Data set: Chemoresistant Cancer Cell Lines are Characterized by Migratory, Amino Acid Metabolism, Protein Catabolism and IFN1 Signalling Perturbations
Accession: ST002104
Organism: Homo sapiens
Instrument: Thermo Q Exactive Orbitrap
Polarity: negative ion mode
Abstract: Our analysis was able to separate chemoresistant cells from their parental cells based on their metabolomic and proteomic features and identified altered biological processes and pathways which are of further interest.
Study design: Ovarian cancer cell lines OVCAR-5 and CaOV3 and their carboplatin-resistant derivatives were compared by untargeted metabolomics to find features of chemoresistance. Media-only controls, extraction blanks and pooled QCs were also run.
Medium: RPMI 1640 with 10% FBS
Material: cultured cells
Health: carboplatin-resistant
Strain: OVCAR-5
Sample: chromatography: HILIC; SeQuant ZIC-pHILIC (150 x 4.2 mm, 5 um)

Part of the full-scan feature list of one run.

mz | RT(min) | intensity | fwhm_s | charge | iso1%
152.0594 | 14.96 | 1.2e6 | 13 | - | -
403.8557 | 14.96 | 9.5e5 | 15 | - | -
147.0428 | 14.96 | 8.1e5 | 8 | - | -
395.0207 | 14.96 | 8.1e5 | 10 | - | -
499.8102 | 14.96 | 7.3e5 | 12 | - | -
326.1091 | 14.96 | 6.9e5 | 7 | - | -
323.9160 | 14.96 | 6.3e5 | 11 | - | -
650.8346 | 14.96 | 6.2e5 | 9 | - | -
253.9811 | 14.96 | 6.1e5 | 13 | - | -
590.8788 | 14.96 | 6.0e5 | 9 | - | -
447.8675 | 14.96 | 5.4e5 | 18 | - | -
330.9497 | 14.96 | 5.2e5 | 15 | - | -
371.9427 | 14.96 | 5.1e5 | 15 | - | -
182.0221 | 14.96 | 4.3e5 | 11 | - | -
134.8943 | 14.96 | 3.6e5 | 13 | - | -
543.7994 | 14.96 | 3.5e5 | 11 | - | -
567.7795 | 14.96 | 3.5e5 | 9 | - | -
683.6966 | 14.96 | 2.6e5 | 16 | - | -
301.0528 | 14.96 | 2.6e5 | 17 | - | -
236.0145 | 14.96 | 2.4e5 | 9 | - | -
345.8970 | 14.97 | 1.4e6 | 13 | - | -
459.8176 | 14.97 | 1.0e6 | 15 | - | -
381.8955 | 14.97 | 9.6e5 | 12 | - | -
449.8654 | 14.97 | 7.6e5 | 14 | - | -
313.9843 | 14.97 | 6.7e5 | 14 | - | -
441.8515 | 14.97 | 5.8e5 | 17 | - | -
134.8792 | 14.97 | 5.6e5 | 5 | - | -
181.0381 | 14.97 | 5.3e5 | 14 | - | -
267.9756 | 14.97 | 5.2e5 | 15 | - | -
439.8543 | 14.97 | 4.9e5 | 16 | - | -
384.7177 | 14.97 | 4.9e5 | 27 | - | -
708.7928 | 14.97 | 4.7e5 | 9 | - | -
557.7689 | 14.97 | 4.6e5 | 16 | - | -
311.9402 | 14.97 | 4.6e5 | 11 | - | -
98.9699 | 14.97 | 4.6e5 | 13 | - | -
98.9695 | 14.97 | 4.5e5 | 13 | - | -
289.9578 | 14.97 | 4.2e5 | 12 | - | -
501.8072 | 14.97 | 4.2e5 | 15 | - | -
230.0277 | 14.97 | 4.1e5 | 10 | - | -
252.0098 | 14.97 | 4.1e5 | 15 | - | -
114.0194 | 14.97 | 3.7e5 | 8 | - | -
112.9854 | 14.99 | 2.4e6 | 47 | - | -
331.9504 | 14.99 | 9.8e5 | 12 | - | -
383.8928 | 14.99 | 8.5e5 | 15 | - | -
507.8234 | 14.99 | 6.7e5 | 16 | - | -
519.7732 | 14.99 | 6.6e5 | 14 | - | -
101.0242 | 14.99 | 6.1e5 | 11 | - | -
565.7828 | 14.99 | 5.4e5 | 14 | - | -
457.8205 | 14.99 | 4.7e5 | 15 | - | -
284.9475 | 14.99 | 4.7e5 | 13 | - | -
652.8324 | 14.99 | 4.3e5 | 7 | - | -
635.6906 | 14.99 | 4.1e5 | 12 | - | -
313.9363 | 14.99 | 4.0e5 | 12 | - | -
152.0722 | 14.99 | 4.0e5 | 11 | - | -
198.8826 | 14.99 | 3.6e5 | 15 | - | -
563.7847 | 14.99 | 3.4e5 | 15 | - | -
500.6357 | 14.99 | 3.2e5 | 12 | - | -
378.8922 | 14.99 | 3.1e5 | 15 | - | -
146.0543 | 15.00 | 1.6e6 | 4 | - | -
196.0224 | 15.00 | 7.1e5 | 11 | - | -
325.9342 | 15.00 | 6.4e5 | 11 | - | -
559.7667 | 15.00 | 4.4e5 | 15 | - | -
505.8266 | 15.00 | 4.3e5 | 17 | - | -
248.8508 | 15.00 | 3.6e5 | 8 | - | -
489.8570 | 15.00 | 3.5e5 | 8 | - | -
210.0183 | 15.00 | 3.5e5 | 5 | - | -
388.7119 | 15.00 | 3.4e5 | 10 | - | -
268.7858 | 15.00 | 3.3e5 | 36 | - | -
175.0371 | 15.00 | 3.1e5 | 9 | - | -
385.8902 | 15.00 | 2.7e5 | 13 | - | -
150.0227 | 15.02 | 5.7e5 | 13 | - | -
482.6685 | 15.02 | 3.9e5 | 12 | - | -
437.9150 | 15.02 | 3.7e5 | 9 | - | -
429.9015 | 15.02 | 3.5e5 | 14 | - | -
252.8177 | 15.02 | 3.5e5 | 15 | - | -
229.0438 | 15.02 | 3.3e5 | 13 | - | -
132.9151 | 15.02 | 2.9e5 | 29 | - | -
389.9089 | 15.03 | 7.4e5 | 15 | - | -
238.8632 | 15.03 | 6.5e5 | 42 | - | -
379.9558 | 15.03 | 3.5e5 | 9 | - | -
200.8793 | 15.03 | 3.2e5 | 5 | - | -
601.7593 | 15.03 | 2.5e5 | 15 | - | -
326.7590 | 15.05 | 1.6e6 | 32 | - | -
490.6823 | 15.05 | 7.5e5 | 27 | - | -
625.7371 | 15.05 | 3.5e5 | 10 | - | -
96.9819 | 15.05 | 2.9e5 | 16 | - | -
236.8656 | 15.06 | 1.8e6 | 47 | - | -
171.0061 | 15.06 | 1.7e6 | 11 | - | -
492.6789 | 15.06 | 6.8e5 | 12 | - | -
330.7532 | 15.06 | 6.3e5 | 32 | - | -
87.0085 | 15.06 | 5.3e5 | 47 | - | -
548.6406 | 15.06 | 5.1e5 | 29 | - | -
228.9656 | 15.06 | 4.4e5 | 7 | - | -
442.6765 | 15.06 | 3.7e5 | 23 | - | -
484.6658 | 15.06 | 3.6e5 | 32 | - | -
150.8807 | 15.06 | 3.2e5 | 8 | - | -
542.6254 | 15.06 | 3.1e5 | 11 | - | -
396.8423 | 15.08 | 2.3e6 | 46 | - | -
272.7947 | 15.08 | 2.0e6 | 37 | - | -
126.9978 | 15.08 | 1.5e6 | 49 | - | -
274.8394 | 15.08 | 1.0e6 | 45 | - | -
324.7618 | 15.08 | 8.7e5 | 34 | - | -
156.8775 | 15.08 | 7.2e5 | 44 | - | -
560.5908 | 15.08 | 3.7e5 | 6 | - | -
608.0780 | 15.08 | 3.5e5 | 13 | - | -
592.6273 | 15.08 | 2.9e5 | 8 | - | -
654.6045 | 15.08 | 2.7e5 | 5 | - | -
234.8686 | 15.09 | 2.0e6 | 46 | - | -
272.8422 | 15.09 | 1.9e6 | 45 | - | -
214.8362 | 15.09 | 1.7e6 | 46 | - | -
328.7561 | 15.09 | 1.4e6 | 32 | - | -
398.8397 | 15.09 | 1.2e6 | 47 | - | -
338.8366 | 15.09 | 6.2e5 | 46 | - | -
314.7839 | 15.09 | 3.8e5 | 11 | - | -
494.6762 | 15.09 | 3.6e5 | 11 | - | -
382.7203 | 15.09 | 3.5e5 | 12 | - | -
636.6376 | 15.09 | 3.0e5 | 12 | - | -
132.9254 | 15.09 | 3.0e5 | 8 | - | -
488.6863 | 15.09 | 2.9e5 | 12 | - | -
92.9380 | 15.09 | 2.7e5 | 11 | - | -
270.8451 | 15.11 | 1.6e6 | 45 | - | -
320.8003 | 15.11 | 7.5e5 | 30 | - | -
550.6377 | 15.11 | 6.4e5 | 24 | - | -
590.6309 | 15.11 | 4.4e5 | 7 | - | -
368.7482 | 15.11 | 4.1e5 | 17 | - | -
528.6760 | 15.11 | 4.1e5 | 15 | - | -
608.5957 | 15.11 | 3.6e5 | 9 | - | -
152.8899 | 15.11 | 3.0e5 | 12 | - | -
336.8396 | 15.12 | 2.5e6 | 45 | - | -
552.6342 | 15.12 | 4.3e5 | 16 | - | -
398.7675 | 15.12 | 3.9e5 | 11 | - | -
501.7233 | 15.12 | 3.1e5 | 13 | - | -
656.6017 | 15.12 | 3.1e5 | 8 | - | -
533.7111 | 15.12 | 3.0e5 | 5 | - | -
400.8397 | 15.12 | 2.5e5 | 5 | - | -
90.0275 | 15.14 | 1.2e6 | 55 | - | -
154.9280 | 15.14 | 7.0e5 | 14 | - | -
196.8700 | 15.14 | 6.1e5 | 37 | - | -
292.8272 | 15.14 | 5.8e5 | 26 | - | -
446.7443 | 15.14 | 3.9e5 | 7 | - | -
350.7857 | 15.14 | 2.9e5 | 6 | - | -
598.6432 | 15.15 | 8.6e5 | 28 | - | -
596.6458 | 15.15 | 8.1e5 | 13 | - | -
743.9731 | 15.15 | 7.7e5 | 13 | - | -
434.7203 | 15.15 | 7.4e5 | 31 | - | -
504.7294 | 15.15 | 5.4e5 | 26 | - | -
450.7512 | 15.15 | 4.3e5 | 7 | - | -
366.7514 | 15.15 | 4.3e5 | 16 | - | -
94.9200 | 15.15 | 4.3e5 | 45 | - | -
428.7453 | 15.15 | 4.0e5 | 11 | - | -
590.6868 | 15.15 | 3.6e5 | 13 | - | -
311.9504 | 15.15 | 2.5e5 | 5 | - | -
686.0138 | 15.17 | 1.5e6 | 15 | 1 | 25
427.7471 | 15.17 | 6.0e5 | 14 | - | -
347.9271 | 15.17 | 4.9e5 | 10 | - | -
405.8853 | 15.17 | 4.5e5 | 10 | - | -
269.9837 | 15.17 | 4.0e5 | 9 | - | -
399.7653 | 15.17 | 3.9e5 | 5 | - | -
613.1386 | 15.17 | 3.7e5 | 5 | - | -
385.9008 | 15.17 | 3.7e5 | 9 | - | -
354.7811 | 15.17 | 2.9e5 | 15 | - | -
302.5331 | 15.19 | 2.1e6 | 15 | 2 | 28
232.0101 | 15.19 | 1.9e6 | 8 | - | -
267.9868 | 15.19 | 1.3e6 | 10 | - | -
289.9687 | 15.19 | 1.0e6 | 9 | - | -
650.0369 | 15.19 | 7.7e5 | 15 | - | -
712.0386 | 15.19 | 5.3e5 | 14 | - | -
327.9427 | 15.19 | 4.2e5 | 10 | - | -
293.9849 | 15.19 | 3.9e5 | 9 | - | -
352.7829 | 15.19 | 3.7e5 | 15 | - | -
801.9308 | 15.19 | 3.6e5 | 12 | - | -
429.8075 | 15.19 | 3.5e5 | 9 | - | -
214.8731 | 15.19 | 3.4e5 | 13 | - | -
463.7641 | 15.19 | 3.0e5 | 11 | - | -
325.9456 | 15.20 | 5.0e5 | 12 | - | -
504.7591 | 15.20 | 3.9e5 | 9 | - | -
101.0604 | 15.20 | 3.8e5 | 27 | - | -
88.0401 | 15.20 | 3.6e5 | 12 | - | -
349.9243 | 15.20 | 3.6e5 | 5 | - | -
162.9666 | 15.20 | 3.0e5 | 5 | - | -
254.8285 | 15.22 | 2.5e6 | 39 | - | -
707.9960 | 15.22 | 6.4e5 | 12 | - | -
329.8845 | 15.22 | 5.1e5 | 9 | - | -
686.6419 | 15.22 | 4.3e5 | 12 | - | -
407.8827 | 15.22 | 4.1e5 | 8 | - | -
448.7417 | 15.22 | 4.1e5 | 6 | - | -
182.9308 | 15.22 | 3.5e5 | 16 | - | -
483.7964 | 15.22 | 3.1e5 | 6 | - | -
576.6816 | 15.22 | 3.1e5 | 11 | - | -
257.8538 | 15.22 | 2.5e5 | 10 | - | -
247.0390 | 15.23 | 6.1e5 | 13 | - | -
388.7866 | 15.23 | 3.8e5 | 10 | - | -
470.7463 | 15.23 | 3.2e5 | 10 | - | -
271.9260 | 15.25 | 9.3e5 | 9 | - | -
137.0404 | 15.25 | 9.1e5 | 8 | - | -
97.9776 | 15.25 | 7.0e5 | 36 | - | -
251.9629 | 15.25 | 6.6e5 | 9 | - | -
216.0121 | 15.25 | 4.8e5 | 5 | - | -
447.7431 | 15.25 | 3.8e5 | 6 | - | -
745.9700 | 15.25 | 3.7e5 | 12 | - | -
